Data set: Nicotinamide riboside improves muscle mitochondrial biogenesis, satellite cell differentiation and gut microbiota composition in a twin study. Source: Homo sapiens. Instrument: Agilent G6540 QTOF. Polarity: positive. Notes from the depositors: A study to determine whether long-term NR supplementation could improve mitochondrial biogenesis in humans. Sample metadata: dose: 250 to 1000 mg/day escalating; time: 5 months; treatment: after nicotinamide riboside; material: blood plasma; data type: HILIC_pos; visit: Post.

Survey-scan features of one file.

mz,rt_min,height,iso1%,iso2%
279.133,1.63,1.0e3,-,-
540.366,1.63,7.6e2,-,-
528.426,1.63,4.8e2,-,-
110.059,1.63,4.0e2,-,-
212.142,1.64,1.1e3,-,-
371.168,1.64,7.3e2,-,-
59.072,1.64,6.2e2,-,-
601.469,1.64,5.7e2,-,-
254.119,1.64,5.2e2,-,-
292.154,1.65,9.7e2,-,-
454.328,1.65,7.0e2,48,-
195.148,1.66,6.5e2,-,-
385.348,1.66,5.7e2,-,-
242.221,1.67,7.1e2,-,-
257.223,1.67,6.7e2,-,-
193.142,1.67,6.4e2,-,-
196.098,1.67,4.8e2,-,-
150.128,1.67,4.8e2,-,-
114.089,1.68,7.4e2,-,-
488.310,1.68,6.3e2,-,-
237.231,1.68,5.1e2,-,-
391.284,1.69,6.9e2,-,-
143.118,1.70,1.9e3,-,-
266.222,1.70,7.6e2,-,-
109.076,1.70,6.7e2,-,-
428.386,1.70,6.6e2,-,-
157.133,1.70,5.5e2,-,-
206.190,1.70,5.0e2,-,-
777.694,1.71,1.2e3,-,-
422.346,1.71,6.1e2,-,-
486.295,1.71,5.3e2,-,-
170.129,1.71,4.9e2,-,-
171.148,1.71,4.9e2,-,-
163.043,1.71,4.8e2,-,-
301.116,1.71,4.4e2,-,-
708.498,1.71,4.2e2,-,-
173.081,1.71,3.8e2,-,-
464.314,1.72,1.5e3,39,-
245.150,1.72,1.4e3,-,-
548.272,1.72,1.1e3,38,-
302.197,1.72,7.3e2,-,-
256.261,1.72,4.5e2,-,-
440.278,1.73,1.1e3,-,-
130.098,1.73,6.9e2,-,-
154.071,1.73,6.7e2,-,-
199.132,1.73,5.6e2,-,-
359.124,1.73,5.0e2,-,-
498.398,1.73,4.1e2,-,-
410.346,1.73,3.8e2,-,-
226.180,1.74,9.4e2,-,-
199.129,1.74,7.4e2,-,-
162.127,1.74,4.3e2,-,-
266.108,1.74,4.2e2,-,-
524.275,1.75,1.0e3,36,-
409.371,1.75,9.1e2,-,-
168.124,1.75,7.9e2,-,-
440.381,1.75,5.5e2,-,-
358.092,1.75,5.1e2,-,-
153.139,1.75,4.0e2,-,-
289.290,1.75,3.9e2,-,-
183.112,1.76,6.5e2,-,-
534.304,1.76,5.9e2,-,-
221.092,1.77,1.4e3,-,-
333.300,1.77,9.4e2,-,-
322.285,1.77,6.2e2,-,-
540.244,1.77,4.8e2,-,-
513.236,1.77,4.5e2,-,-
223.215,1.77,3.8e2,-,-
199.182,1.77,3.8e2,-,-
227.176,1.78,1.3e3,-,-
265.082,1.78,1.1e3,-,-
462.262,1.78,5.6e2,-,-
243.208,1.78,5.5e2,-,-
147.983,1.78,5.4e2,-,-
145.075,1.78,4.3e2,-,-
272.230,1.78,3.9e2,-,-
541.448,1.79,8.4e2,-,-
242.223,1.79,6.3e2,-,-
347.317,1.79,5.3e2,-,-
408.330,1.79,5.0e2,-,-
191.081,1.79,4.2e2,-,-
665.454,1.79,3.8e2,-,-
122.054,1.80,1.1e3,-,-
534.314,1.80,6.6e2,-,-
562.348,1.80,4.5e2,-,-
264.126,1.81,8.6e2,-,-
460.280,1.81,8.5e2,-,-
266.113,1.81,5.3e2,-,-
234.223,1.81,4.4e2,-,-
133.077,1.81,3.8e2,-,-
480.308,1.82,2.2e3,21,-
281.113,1.82,8.1e2,-,-
303.095,1.82,5.1e2,-,-
365.346,1.82,4.8e2,-,-
538.535,1.82,4.2e2,-,-
528.430,1.82,3.9e2,-,-
134.117,1.83,1.5e3,-,-
226.083,1.84,1.6e3,-,-
336.319,1.84,8.8e2,-,-
279.168,1.84,5.9e2,-,-
195.149,1.84,5.6e2,-,-
325.199,1.84,4.9e2,-,-
612.320,1.84,4.5e2,-,-
369.345,1.84,4.5e2,-,-
359.123,1.84,4.4e2,-,-
222.113,1.84,4.2e2,-,-
230.138,1.84,3.8e2,-,-
525.376,1.85,6.2e2,-,-
688.518,1.85,4.3e2,-,-
127.122,1.85,4.2e2,-,-
145.133,1.86,1.2e3,-,-
180.086,1.86,8.1e2,-,-
382.379,1.86,5.7e2,-,-
90.935,1.86,4.5e2,-,-
513.418,1.87,8.4e2,-,-
136.049,1.87,7.1e2,-,-
157.133,1.87,5.9e2,-,-
334.113,1.87,4.2e2,-,-
260.070,1.88,1.5e3,-,-
500.275,1.88,1.3e3,-,-
212.144,1.88,1.1e3,-,-
139.050,1.88,7.4e2,-,-
924.011,1.88,6.7e2,-,-
675.673,1.88,5.1e2,53,-
364.140,1.88,4.6e2,-,-
319.286,1.88,4.5e2,-,-
265.116,1.89,1.1e3,-,-
538.350,1.89,7.4e2,-,-
210.160,1.89,6.8e2,-,-
262.253,1.89,5.9e2,-,-
126.110,1.89,4.4e2,-,-
226.180,1.90,7.1e2,-,-
378.329,1.90,6.1e2,-,-
334.135,1.90,3.8e2,-,-
476.276,1.91,1.1e3,-,-
337.142,1.91,1.1e3,-,-
100.050,1.91,8.9e2,-,-
181.072,1.91,7.9e2,-,-
171.149,1.91,4.7e2,-,-
277.199,1.91,4.2e2,-,-
417.240,1.91,3.8e2,-,-
572.459,1.91,3.8e2,-,-
143.154,1.92,1.3e3,-,-
145.985,1.92,8.0e2,-,-
386.122,1.92,6.1e2,-,-
485.358,1.92,5.6e2,-,-
168.121,1.92,5.4e2,-,-
256.175,1.92,4.7e2,-,-
629.501,1.92,4.0e2,-,-
319.282,1.93,5.0e2,-,-
172.098,1.93,4.8e2,-,-
197.129,1.93,3.8e2,-,-
536.332,1.94,7.2e2,-,-
535.314,1.94,6.3e2,-,-
192.106,1.95,2.1e3,-,-
299.141,1.95,4.6e2,-,-
310.167,1.95,4.5e2,-,-
508.336,1.95,4.0e2,-,-
276.196,1.96,1.3e3,-,-
313.155,1.96,1.2e3,19,-
570.255,1.96,1.1e3,-,-
229.197,1.96,7.7e2,-,-
175.079,1.96,6.1e2,-,-
297.239,1.96,4.1e2,-,-
1051.579,1.97,1.2e3,58,41
1073.561,1.97,6.9e2,-,-
208.167,1.97,6.3e2,-,-
206.117,1.97,6.1e2,-,-
112.039,1.97,6.0e2,-,-
213.142,1.97,5.0e2,-,-
538.539,1.97,4.9e2,-,-
564.248,1.98,1.4e3,-,-
615.183,1.98,5.9e2,-,-
358.094,1.98,4.4e2,-,-
1027.577,1.99,1.4e3,53,-
702.539,1.99,7.6e2,-,-
346.130,1.99,4.7e2,-,-
372.273,1.99,3.9e2,-,-
352.166,2.00,1.9e3,27,-
540.249,2.00,1.3e3,-,-
550.288,2.00,1.1e3,-,-
548.332,2.00,9.9e2,-,-
174.124,2.00,7.3e2,-,-
1049.562,2.00,6.5e2,64,-
272.231,2.00,5.7e2,-,-
169.133,2.00,5.1e2,-,-
601.213,2.00,4.4e2,-,-
566.571,2.00,3.9e2,-,-
243.134,2.01,2.3e3,-,-
1003.580,2.01,1.3e3,52,42
1025.559,2.01,5.7e2,-,-
349.294,2.01,4.2e2,-,-
470.327,2.01,4.1e2,-,-
385.207,2.03,7.8e2,-,-
546.258,2.03,6.8e2,-,-
312.159,2.03,5.4e2,-,-
591.179,2.03,4.1e2,-,-
287.172,2.03,4.0e2,-,-
534.314,2.04,2.0e3,-,-
378.325,2.05,7.1e2,-,-
